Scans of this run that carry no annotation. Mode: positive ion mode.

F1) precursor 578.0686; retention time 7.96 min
strong (>30%): 105.9585 157.1073 220.0915 331.0468 455.2698 471.9433 479.1915 481.1725 503.1957 503.5023 519.1992 520.2068 521.1965 522.2116 534.7563 535.2372 536.2607 537.2451 538.2448 562.4955 563.4311 574.9026 575.3870 576.3862 576.4402
medium (5-30%): 147.1182 163.0473 178.1203 186.9529 219.0950 221.1291 240.9640 296.3196 333.0540 431.1254 516.1885

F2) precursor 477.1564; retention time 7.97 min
strong (>30%): 116.0532 117.0602 148.9731 153.0561 171.0654 172.1147 173.1196 174.1030 197.0202 198.2514 212.0871 213.1057 253.0746 253.8892 266.7197 277.1788 305.1620 327.1525 351.0930 361.8623 365.1953 366.2007 371.1783 398.1669 433.2976 438.2375 474.3719 475.2702 475.3112
medium (5-30%): 471.7184

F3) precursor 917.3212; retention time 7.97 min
strong (>30%): 153.0550 185.0907 231.1003 241.0920 245.0873 289.1144 293.1048 311.1099 314.1309 319.9335 333.0959 351.1111 352.1356 360.3571 445.2440 485.2883 504.2153 537.3954 547.3295 560.2749 580.2787 676.5082 689.4124 690.4108 745.4841 746.4860 747.4784 783.4388 804.5247 805.4899 857.6116 858.6052 858.6643 909.3406 914.6741 915.6550

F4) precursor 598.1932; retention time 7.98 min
strong (>30%): 129.9849 166.0855 188.1057 193.0457 225.1125 242.8956 259.1199 289.1584 298.9256 361.2190 365.2207 377.2073 439.2463 505.3445 509.1674 509.2572 526.7505 528.0852 563.3601 579.8665 581.3628 595.3528 595.3884 596.3666

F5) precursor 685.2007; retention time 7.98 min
strong (>30%): 142.0615 158.9763 184.8907 215.1297 217.1135 230.1301 305.2559 311.2852 312.2923 329.2438 330.2738 355.2972 370.1820 401.1390 403.1945 440.1937 453.3268 459.3342 464.9047 515.1985 543.4995 554.2892 598.3918 598.8956 599.4001 628.5485 631.1858 639.9262 642.4144 650.4006 665.4578 667.3355 682.4979 682.5680 683.3638 683.4337

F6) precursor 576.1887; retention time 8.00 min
strong (>30%): 124.0879 184.9825 371.1712 499.3622 500.3678 521.2028 535.2503 537.2345 573.3875 573.4395 574.4080 574.4462
medium (5-30%): 127.0361 170.9374 184.8853 189.0432 240.9629 269.1207 281.2500 372.8829 407.1367 410.1300 430.2911 458.3709 487.3514 517.4148 522.1884 535.6267 540.3260 557.2501 574.2778 574.3445

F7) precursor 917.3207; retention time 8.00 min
strong (>30%): 129.9305 149.0606 199.0818 201.0975 224.8769 229.0868 235.1572 243.0959 250.9139 259.0941 273.1385 305.1004 315.0771 316.1039 320.8690 323.1021 329.2395 351.1099 360.1797 379.1797 389.2070 397.2383 405.2395 453.9586 478.2249 522.2565 523.3351 541.8538 606.5895 631.4512 789.9736 805.5246 857.5909 858.6156 886.5591 914.6804

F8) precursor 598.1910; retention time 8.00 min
strong (>30%): 142.9430 144.0732 177.1256 188.1003 196.9812 199.1745 227.2049 240.1028 252.0375 256.1523 283.2830 300.0624 311.2979 312.3320 333.1703 340.3396 347.1736 367.2281 375.1963 462.3337 463.7299 512.2982 525.3905 529.2982 533.5145 537.3923 538.3940 552.3419 555.3865 564.8021 595.0327 595.3768 596.2568 596.3514 596.4038

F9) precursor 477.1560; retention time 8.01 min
strong (>30%): 107.0533 116.0539 117.0582 118.0502 121.0144 125.0661 135.0064 135.0480 136.0189 153.0555 171.0648 172.1103 173.1223 184.8823 210.0747 217.1165 247.1701 256.9205 305.1764 365.1909 366.1953 402.2641 411.2392 411.3038 417.2749 417.3075 418.2960 447.2118 452.6535 474.3504 475.3289 475.3752
medium (5-30%): 174.1215 193.0430 414.4460 440.1146

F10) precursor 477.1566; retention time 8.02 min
strong (>30%): 95.0852 107.9694 114.0330 116.0516 117.9036 120.8829 126.8386 128.1488 130.8462 153.0537 154.0587 155.0632 171.0653 172.0605 172.1140 172.1336 175.1127 182.8930 184.8875 186.1100 212.0348 225.8865 270.9715 290.0218 305.1782 347.1805 358.3006 362.2559 365.1949 366.1813 474.3368 475.3038 475.3405 475.3531
medium (5-30%): 125.0592 473.8124

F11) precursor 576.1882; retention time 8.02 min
strong (>30%): 188.1137 200.9562 242.9512 251.0082 256.9202 257.0957 260.0303 267.1974 291.2675 301.2111 313.2564 329.2363 341.0408 346.7912 371.1550 385.1649 428.3029 482.3329 493.3002 514.1145 519.2265 521.2012 522.9429 535.2157 536.2618 544.7711 573.4184 574.3505 574.4081

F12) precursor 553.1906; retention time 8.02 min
strong (>30%): 139.0741 144.0753 255.2258 327.2098 328.3232 447.2785 518.3561 550.3339 550.6277 551.0369 551.3892 551.6226
medium (5-30%): 107.9650 116.8965 129.9848 165.9340 168.9937 213.0125 247.0602 260.7883 267.1096 269.1824 298.3418 329.0991 329.2543 359.1337 420.2311 443.9510 489.2330 531.1214 550.8454 551.3557

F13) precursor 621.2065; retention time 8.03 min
strong (>30%): 126.9642 128.9476 133.0822 148.9365 150.0925 156.9999 190.0678 197.9738 226.9591 247.1103 271.0796 295.0291 301.0280 311.2970 320.8508 329.2471 438.1329 438.2912 451.7133 482.2849 503.3410 537.3947 546.7750 554.3730 554.8511 555.8971 577.4052 578.3334 580.3151 596.9559 618.4766 619.0883 619.4240 619.4856 619.5450

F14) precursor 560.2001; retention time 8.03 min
strong (>30%): 110.0578 124.8538 163.1132 171.1740 174.1291 181.1155 184.8860 216.0998 264.8926 265.0837 282.2886 283.2826 287.0873 291.8958 305.1741 334.1223 336.1225 352.7878 357.1487 373.2861 377.0215 388.2294 388.2823 448.2724 449.2724 454.1488 459.2272 475.3343 500.3627 516.4412 530.3420 530.5666 540.6029 557.4100 558.3741 558.6644

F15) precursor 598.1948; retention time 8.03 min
strong (>30%): 97.0986 123.0788 129.9916 133.0914 158.9661 163.8359 178.0298 184.8843 204.0319 213.9576 226.9504 227.2046 263.1979 265.9756 272.8652 283.2625 288.2384 294.0283 300.2757 308.8967 338.1909 365.2318 377.0982 377.1992 385.1610 419.0040 461.2980 507.3139 532.3560 553.3145 554.3795 555.3622 557.3715 595.2650 596.3320 596.4080

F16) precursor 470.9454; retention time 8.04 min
strong (>30%): 116.0530 172.1148
medium (5-30%): 98.9748 114.9404 118.0595 128.1443 149.9270 150.0879 173.1186 174.1059 174.1269 191.9882 204.0891 208.0787 284.0206 286.0434 286.9698 323.0906 349.0714 356.0595 362.2263 385.1618 442.0544 468.4265 469.2324
weak (<5%): 469.3272

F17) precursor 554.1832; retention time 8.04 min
strong (>30%): 129.9828 146.1663 166.0831 171.0557 184.8879 297.3143 391.2320 413.2721 455.3127 466.2623 483.3529 519.3636 535.8159 540.0581 542.3361 545.3530 550.6348 550.6737 550.8605 551.3135 551.3608 551.4492 551.5981 551.6300 552.3727 552.6241

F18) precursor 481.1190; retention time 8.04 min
strong (>30%): 96.1304 148.0032 153.0503 157.0576 163.0677 184.8879 193.0431 225.9348 235.0231 253.8641 256.7389 269.0262 270.2158 284.8396 296.0938 297.0226 305.1832 329.2297 371.1442 382.1834 413.1872 413.2640 449.1671 467.2039 478.7346 479.4403
medium (5-30%): 419.3105

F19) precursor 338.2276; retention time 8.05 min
strong (>30%): 114.0927 186.8819 215.2146 240.1554 256.2624 266.2424 296.3336 308.0584 320.3169 322.3183 325.1868
medium (5-30%): 222.1945 334.8473

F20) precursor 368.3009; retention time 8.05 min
strong (>30%): 184.8893 213.1147 222.0952 257.0132 268.2661 284.2991 302.9170 313.1725 324.3224 350.1952
medium (5-30%): 245.8282

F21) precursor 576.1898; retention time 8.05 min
strong (>30%): 107.9634 133.9771 217.1071 322.2540 339.2612 348.1349 355.6541 371.1654 371.1880 372.1725 373.1676 403.1830 423.3016 437.2760 493.3764 500.8491 504.2668 505.1789 510.3408 521.2022 531.4390 532.3663 532.8163 536.2399 540.3588 548.3270 572.9435 573.3628 573.4201 573.5534 574.4099 574.4547 574.5214

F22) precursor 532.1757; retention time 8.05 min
strong (>30%): 119.0868 122.0985 132.9998 161.0762 177.1098 192.9325 206.8994 211.0394 261.7282 267.2078 271.1653 321.1581 330.2272 334.1957 343.2762 383.1645 411.8168 429.2888 463.1560 482.3820 484.4124 495.3323 529.3732 529.5305 530.3156 530.3994

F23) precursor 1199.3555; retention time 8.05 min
strong (>30%): 195.8239 205.1225 219.1760 221.2269 226.9516 234.9041 284.8128 359.1231 388.8383 413.2635 421.1505 439.1342 445.1563 447.9110 465.2057 485.2888 497.8470 509.2084 537.3982 549.1102 600.7805 608.9303 619.3074 675.3086 687.1575 722.8890 734.4343 772.8524 872.9764 899.6210 919.1748 923.1253 1005.8069 1101.7700 1166.6599 1196.8203

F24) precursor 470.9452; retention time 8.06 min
strong (>30%): 116.0532 172.1153 173.1208
medium (5-30%): 98.0346 106.9711 107.9656 117.0509 123.8443 126.1361 129.9874 175.1001 180.0569 213.9495 231.0705 232.0972 238.0137 242.7906 245.1657 249.0639 256.9592 270.0197 275.1094 312.2858 314.1527 321.2475 361.2013 415.1925 424.1951 456.2180 467.8025 468.3105 469.3017 469.3835

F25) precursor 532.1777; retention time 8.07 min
strong (>30%): 107.9669 112.8653 117.0885 140.1397 143.0166 184.8880 226.9533 227.1242 243.9487 263.2633 265.1461 291.1184 305.1278 310.3755 329.2408 331.1838 363.7547 391.2047 417.2755 447.3724 472.2425 491.1115 495.3014 529.3479 529.4130 529.7752 530.3983

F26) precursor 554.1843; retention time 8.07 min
strong (>30%): 130.0056 158.9565 184.8894 189.0271 255.7673 265.9601 298.3415 303.1528 310.9367 311.2913 315.1341 384.2447 391.2756 400.1956 456.1372 470.1558 527.2678 545.3766 551.3562 551.4621 551.6299 552.3427 552.3787

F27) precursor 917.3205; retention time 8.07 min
strong (>30%): 139.8807 151.0747 158.9766 177.9533 200.9567 207.0484 213.0945 226.0996 240.8995 249.1111 260.0984 269.1146 288.1074 305.0961 311.1289 315.0211 315.0988 333.1040 351.1010 371.1622 394.2891 428.9139 441.2767 470.3845 523.3920 524.3759 537.3839 575.4954 690.4311 745.4910 751.4522 789.9954 858.6553 881.1050 914.6375 914.6931

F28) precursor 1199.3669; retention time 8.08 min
strong (>30%): 125.9038 139.0839 158.9615 219.1740 248.1103 254.1339 301.1429 315.1447 359.1573 359.8592 378.7287 401.9414 415.1803 437.1848 439.1637 442.2268 465.2275 489.7892 495.3017 517.7913 524.3835 537.3998 537.8453 557.1287 602.8316 619.2733 675.3453 731.4174 788.4452 831.6217 846.6519 899.5999 988.5120 1006.5589 1006.8557 1089.5831

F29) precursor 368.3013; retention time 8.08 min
strong (>30%): 165.9806 183.1870 184.8853 201.1797 234.1972 240.2142 247.7590 268.2696 281.7279 282.1924 284.2960 324.3155 324.3419 340.1896 351.1944 353.1739 354.1471
medium (5-30%): 122.0898

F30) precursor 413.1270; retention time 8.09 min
strong (>30%): 161.0201 171.0020 173.0092 189.0170 262.9813 301.1364 302.1434 303.1481 350.1754 371.1583
medium (5-30%): 173.0721 190.1306 258.0376 283.2621 325.2646 372.1712 389.1745

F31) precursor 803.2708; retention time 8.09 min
strong (>30%): 413.2640
medium (5-30%): 301.1384 414.2668 415.2705
weak (<5%): 171.0012 189.0135 302.1364

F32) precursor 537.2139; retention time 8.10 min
strong (>30%): 495.2944 496.2997
medium (5-30%): 173.0773 214.9250 224.8793 282.7699 343.1496 361.9334 370.2080 494.4274 497.3055 533.3751 534.3375
weak (<5%): 106.9953 129.9891 131.1330 142.9450 184.8791 184.8980 197.9680 199.0953 240.7873 285.8203 309.3022 318.7895 331.6526 333.3110 365.1020 403.2136 404.1293 411.2098 491.4227 493.0078 496.1947 500.0949 533.8625

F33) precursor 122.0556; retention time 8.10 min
strong (>30%): 106.0641 107.0712
medium (5-30%): 103.9113 107.0530 108.0189 108.0644 108.0789 120.0830

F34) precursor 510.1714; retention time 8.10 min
strong (>30%): 122.0994 123.0978 133.0843 144.9844 176.0778 201.8597 221.0604 226.9553 236.9791 257.9449 284.3216 298.9937 300.6721 315.1681 318.7717 320.1092 336.8047 363.7987 371.1544 372.1692 413.2581 419.2764 439.2453 463.3387 493.4277 507.3173 507.4208 508.2191

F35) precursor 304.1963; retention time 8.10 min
strong (>30%): 212.2351
medium (5-30%): 110.8986 241.2384 270.2672

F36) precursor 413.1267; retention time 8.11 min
strong (>30%): 117.0516 129.9962 142.9405 161.9461 172.1128 173.1196 179.0404 184.8876 189.0152 195.9182 208.8963 209.9736 212.1102 237.9671 277.1096 297.2692 301.1361 301.3632 302.1450 351.2495 369.1449 371.1664 372.1297 372.1604 396.4054 407.1324 407.2885 410.5006 411.3034
medium (5-30%): 160.8311 277.1460 285.1651 301.2700 302.0131 349.2121

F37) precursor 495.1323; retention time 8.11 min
strong (>30%): 108.0832 134.9970 151.0768 158.9612 159.9715 161.0280 162.0879 196.8163 215.7870 226.9618 250.1671 256.1807 285.0341 305.8785 306.7737 352.4030 361.7865 376.2182 422.3269 428.2537 433.1855 437.2670 452.0435 454.2212 466.4249 479.2391 479.8710 492.2931 493.3191 493.3579
medium (5-30%): 186.1345 224.1610 243.0941 357.1489 488.1421

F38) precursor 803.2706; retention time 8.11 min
strong (>30%): 413.2622 414.2643
medium (5-30%): 158.9637 163.1234 171.0101 177.1705 189.0111 190.0161 217.1369 226.9466 227.0757 250.8664 259.9085 265.9108 278.8284 297.2349 301.1384 302.1493 303.1452 304.1440 327.9917 375.2576 380.8999 395.8904 413.0692 413.1056 415.2747 431.2160 432.2913 457.3314 495.2740 567.7285 674.4802 801.1915 801.4531 801.4901

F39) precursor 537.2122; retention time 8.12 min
strong (>30%): 495.2997
medium (5-30%): 123.9570 128.9544 158.1517 158.9744 175.8484 176.0807 184.8957 198.9665 200.8632 201.1058 212.0378 224.1431 241.8544 243.9326 262.9237 287.1076 296.1002 332.1608 353.1881 371.1475 371.1743 382.0583 386.1735 387.8140 405.2391 450.1920 459.2999 494.6850 496.3059 497.3020 497.7397 511.9329 534.3142 535.3521

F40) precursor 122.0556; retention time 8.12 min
strong (>30%): 106.0684 107.0751
medium (5-30%): 107.0388

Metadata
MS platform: maXis
Method: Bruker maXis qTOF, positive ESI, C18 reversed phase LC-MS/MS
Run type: standard
Project: NIH Natural Products Library
Accession: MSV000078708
